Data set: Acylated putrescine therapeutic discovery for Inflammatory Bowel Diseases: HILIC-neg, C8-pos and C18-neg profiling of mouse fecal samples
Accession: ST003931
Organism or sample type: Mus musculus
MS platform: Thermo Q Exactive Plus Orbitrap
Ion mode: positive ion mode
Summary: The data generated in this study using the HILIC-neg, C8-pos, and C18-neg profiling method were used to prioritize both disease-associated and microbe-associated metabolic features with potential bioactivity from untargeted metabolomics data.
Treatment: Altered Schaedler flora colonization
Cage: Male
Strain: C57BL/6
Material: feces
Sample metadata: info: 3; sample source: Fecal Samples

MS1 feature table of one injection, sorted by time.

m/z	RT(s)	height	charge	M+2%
819.590	443	2.5e5	-	-
538.902	443	2.3e5	-	-
899.172	443	2.1e5	-	-
608.465	443	1.2e6	1	8
608.195	443	4.9e5	2	-
366.139	443	4.6e5	1	-
431.352	443	3.6e5	1	-
527.645	443	2.9e5	2	-
618.950	443	2.8e5	-	-
462.147	443	2.1e5	1	-
354.373	444	2.4e5	-	-
697.849	444	6.4e5	-	-
682.505	444	9.6e5	3	-
697.180	444	8.5e5	1	-
663.483	444	7.5e5	1	12
685.465	444	5.7e5	1	12
790.574	444	3.4e5	-	-
645.472	444	2.9e5	1	-
804.580	444	2.4e5	3	-
566.418	445	3.8e5	-	-
789.905	445	3.7e5	-	-
704.582	445	3.5e5	1	-
596.937	445	3.5e5	-	-
516.388	445	2.1e5	-	-
369.352	445	1.1e6	1	-
597.188	445	4.8e5	-	-
668.833	445	3.2e5	-	-
683.508	445	2.9e5	-	-
302.937	445	2.2e5	-	-
655.724	446	2.7e5	-	-
1014.741	446	2.2e5	-	-
683.174	446	7.1e5	-	-
790.239	446	4.6e5	-	-
597.439	446	3.6e5	-	-
667.829	446	1.1e6	-	-
668.498	446	7.3e5	-	-
760.888	446	6.8e5	3	-
775.564	446	5.3e5	3	-
586.181	446	5.0e5	2	-
585.931	446	3.6e5	2	-
574.924	447	4.5e5	-	-
736.696	447	3.7e5	1	-
516.638	447	2.9e5	-	-
650.535	447	2.7e5	-	-
992.728	447	2.5e5	2	-
797.717	447	2.4e5	1	-
607.436	447	2.1e5	-	-
237.075	447	9.0e5	-	-
653.823	447	8.6e5	-	-
575.175	447	5.2e5	-	-
437.318	447	2.2e5	-	-
430.404	447	5.9e5	1	-
563.917	447	4.1e5	2	-
775.229	447	3.9e5	-	-
746.547	448	5.4e5	-	-
644.467	448	2.7e5	2	-
692.170	448	2.2e5	-	-
677.493	448	2.0e5	-	-
760.554	448	5.9e5	1	-
575.426	448	3.9e5	-	-
654.157	448	3.5e5	-	-
970.714	448	3.3e5	2	-
861.513	448	2.1e5	1	-
655.975	448	2.1e5	-	-
746.213	448	8.3e5	1	-
644.718	448	3.8e5	-	-
1099.711	449	5.1e5	-	-
553.390	449	8.3e5	1	-
745.878	449	6.6e5	1	-
633.711	449	4.3e5	-	-
564.168	450	5.0e5	2	-
732.206	450	3.3e5	-	-
639.482	450	3.1e5	-	-
384.383	450	3.1e5	-	-
838.937	450	2.7e5	-	-
658.596	450	2.5e5	-	-
541.904	451	4.0e5	-	-
633.460	451	2.9e5	2	-
623.206	451	2.5e5	-	-
731.203	451	9.0e5	3	-
569.385	451	4.7e5	1	-
552.911	451	4.1e5	2	-
574.483	451	1.1e6	1	-
405.373	451	1.0e6	1	-
716.527	451	9.2e5	1	-
926.688	451	7.8e5	1	-
717.196	451	7.3e5	-	-
657.593	451	5.4e5	-	-
553.162	451	5.2e5	2	-
611.447	451	4.6e5	2	-
948.701	451	3.8e5	2	-
580.530	451	2.3e5	1	-
451.375	451	1.0e6	1	-
564.431	451	7.7e5	1	-
639.147	451	7.5e5	-	-
622.705	451	5.4e5	-	-
622.955	451	4.1e5	-	-
612.200	451	2.2e5	-	-
446.420	452	7.3e5	1	-
809.586	452	4.0e5	1	-
531.148	452	3.6e5	-	-
823.927	452	2.5e5	-	-
542.155	452	4.9e5	-	-
429.394	452	4.6e5	-	-
716.862	452	1.2e6	-	-
409.383	452	1.2e6	1	-
407.349	452	9.8e5	1	-
444.420	452	7.6e5	1	-
449.375	452	6.9e5	1	-
611.698	452	5.7e5	-	-
442.404	452	3.9e5	1	39
702.855	452	3.8e5	-	-
798.548	452	3.1e5	1	-
395.367	452	2.7e5	1	-
1038.657	452	2.0e5	1	-
748.696	452	2.0e5	1	-
542.406	453	3.3e5	-	-
824.261	453	3.0e5	3	-
427.378	453	2.9e5	1	-
601.193	453	2.6e5	-	-
429.331	453	2.4e5	1	-
458.435	453	2.3e5	-	-
1022.250	453	2.1e5	-	-
927.189	453	7.5e5	1	-
622.454	453	3.6e5	-	-
567.420	454	6.0e5	-	-
591.417	454	5.8e5	1	-
701.852	454	1.0e6	3	-
600.691	454	6.2e5	-	-
653.454	454	5.9e5	1	-
794.576	454	4.7e5	3	-
688.180	454	4.6e5	-	-
530.897	454	3.5e5	-	-
732.514	454	2.2e5	-	-
687.176	454	1.1e6	3	-
809.251	454	3.5e5	-	-
809.920	454	3.1e5	-	-
1021.748	454	2.1e5	-	-
589.434	455	4.6e5	2	-
600.942	455	4.2e5	-	-
519.891	455	2.3e5	2	-
659.228	455	2.7e5	2	-
780.904	455	2.4e5	-	-
590.187	455	2.4e5	-	-
670.235	455	2.2e5	-	-
626.535	456	2.4e5	1	-
780.235	456	6.3e5	-	-
659.478	456	2.0e5	-	-
589.685	456	5.3e5	-	-
631.491	456	4.9e5	1	-
780.569	456	4.3e5	-	-
687.845	457	8.2e5	-	-
779.900	457	4.5e5	-	-
578.929	457	4.3e5	-	-
766.228	457	3.0e5	-	-
520.142	457	2.3e5	-	-
1000.236	457	3.2e5	1	-
578.678	457	5.5e5	2	-
658.977	457	2.1e5	-	-
672.501	458	1.2e6	1	-
641.353	458	3.5e5	2	-
765.560	458	6.9e5	3	-
366.139	458	2.2e5	-	-
578.427	458	4.4e5	-	-
409.344	458	3.0e5	1	-
673.170	458	8.3e5	-	-
458.399	458	6.8e5	1	-
751.218	458	6.2e5	-	-
665.523	458	5.9e5	1	14
999.735	458	2.6e5	1	-
387.362	458	2.5e5	-	-
766.563	458	2.0e5	-	-
544.509	459	8.5e5	1	8
658.829	459	4.3e5	-	-
858.284	459	2.2e5	-	-
379.288	459	2.1e5	-	-
515.263	459	2.0e5	-	-
567.923	459	4.8e5	-	-
648.221	459	4.3e5	-	-
765.225	459	6.0e5	-	-
751.553	459	3.5e5	-	-
610.379	459	2.5e5	2	-
836.543	459	2.3e5	1	-
567.672	460	5.8e5	-	-
393.370	460	3.8e5	1	77
447.276	460	2.7e5	-	-
383.367	460	6.8e5	1	-
647.971	460	2.9e5	2	-
557.167	460	2.2e5	-	-
750.550	460	7.5e5	3	-
637.465	460	4.7e5	-	-
625.957	460	4.4e5	-	-
843.274	460	2.3e5	3	-
736.542	460	7.6e5	-	-
637.215	460	4.9e5	2	-
545.909	460	4.6e5	-	-
977.721	460	4.0e5	2	-
828.933	460	3.7e5	3	-
556.530	460	3.6e5	1	-
568.173	460	2.6e5	-	-
